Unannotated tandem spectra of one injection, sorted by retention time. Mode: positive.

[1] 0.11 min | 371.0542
mass <- c(371.0561, 195.0374, 268.2600, 59.0629, 232.9809, 116.9664, 293.0020, 329.0018, 311.0244, 362.2141)
RelativeIntensity <- c(1.00, 0.89, 0.70, 0.68, 0.52, 0.47, 0.37, 0.32, 0.22, 0.19)

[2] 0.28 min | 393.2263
mass <- c(149.0137, 376.2303, 232.9696, 167.0250, 195.0261, 333.1191, 71.0826, 151.0222, 292.9838, 150.0189)
RelativeIntensity <- c(1.00, 0.21, 0.17, 0.14, 0.09, 0.07, 0.06, 0.06, 0.05, 0.04)

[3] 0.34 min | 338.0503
mass <- c(179.0301, 177.0327, 88.0593, 71.0343, 285.0325, 232.0307, 73.0304, 105.0847, 90.0557, 230.0327)
RelativeIntensity <- c(1.00, 0.98, 0.21, 0.19, 0.16, 0.06, 0.05, 0.04, 0.04, 0.04)

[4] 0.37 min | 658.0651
mass <- c(338.0486, 340.0441, 444.0553, 391.0469, 446.0534, 285.0540, 283.0533, 336.0519, 393.0476, 497.0525)
RelativeIntensity <- c(1.00, 0.47, 0.43, 0.41, 0.36, 0.35, 0.28, 0.28, 0.24, 0.24)

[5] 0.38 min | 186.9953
mass <- c(104.9926, 186.9952, 112.8955)
RelativeIntensity <- c(1.00, 0.23, 0.21)

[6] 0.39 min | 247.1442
mass <- c(112.8957, 114.8923, 104.9933, 188.0685, 186.9951, 82.9460, 146.0607, 164.9933, 118.0640, 164.9393)
RelativeIntensity <- c(1.00, 0.64, 0.21, 0.16, 0.16, 0.13, 0.11, 0.10, 0.08, 0.04)

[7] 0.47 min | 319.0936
mass <- c(319.0952, 138.9381, 136.9397, 220.9413, 218.9414, 236.9158, 94.9305, 274.9101, 234.9137, 261.0222)
RelativeIntensity <- c(1.00, 0.87, 0.63, 0.45, 0.22, 0.22, 0.12, 0.11, 0.08, 0.07)

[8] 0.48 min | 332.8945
mass <- c(136.9399, 234.9174, 332.8901, 272.9442, 234.1726, 234.9520, 176.8727, 128.0040, 114.8917)
RelativeIntensity <- c(1.00, 0.75, 0.16, 0.02, 0.02, 0.01, 0.01, 0.01, 0.01)

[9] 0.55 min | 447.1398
mass <- c(59.0625, 447.1385, 327.1874, 345.1940, 183.0708, 243.0954, 60.0634, 430.1889, 403.0362, 201.0815)
RelativeIntensity <- c(1.00, 0.70, 0.48, 0.27, 0.21, 0.15, 0.14, 0.12, 0.12, 0.11)

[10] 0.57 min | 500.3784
mass <- c(500.3763, 483.3531, 175.1326, 233.1744, 59.0521, 465.3537, 117.0910, 447.3394, 387.1868, 291.2166)
RelativeIntensity <- c(1.00, 0.76, 0.12, 0.10, 0.08, 0.08, 0.07, 0.07, 0.06, 0.06)

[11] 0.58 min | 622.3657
mass <- c(219.1727, 456.1706, 428.1407, 425.1288, 453.1798, 387.1783, 453.1646, 427.1408, 455.1786, 414.2191)
RelativeIntensity <- c(1.00, 0.20, 0.14, 0.08, 0.07, 0.06, 0.06, 0.06, 0.06, 0.06)

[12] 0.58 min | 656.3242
mass <- c(242.1303, 168.0577, 186.0686)
RelativeIntensity <- c(1.00, 0.13, 0.08)

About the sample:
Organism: Homo sapiens
Run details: method: positive mode QTOF; clinical group: bipolar disorder (type I); material: fasted plasma
Project: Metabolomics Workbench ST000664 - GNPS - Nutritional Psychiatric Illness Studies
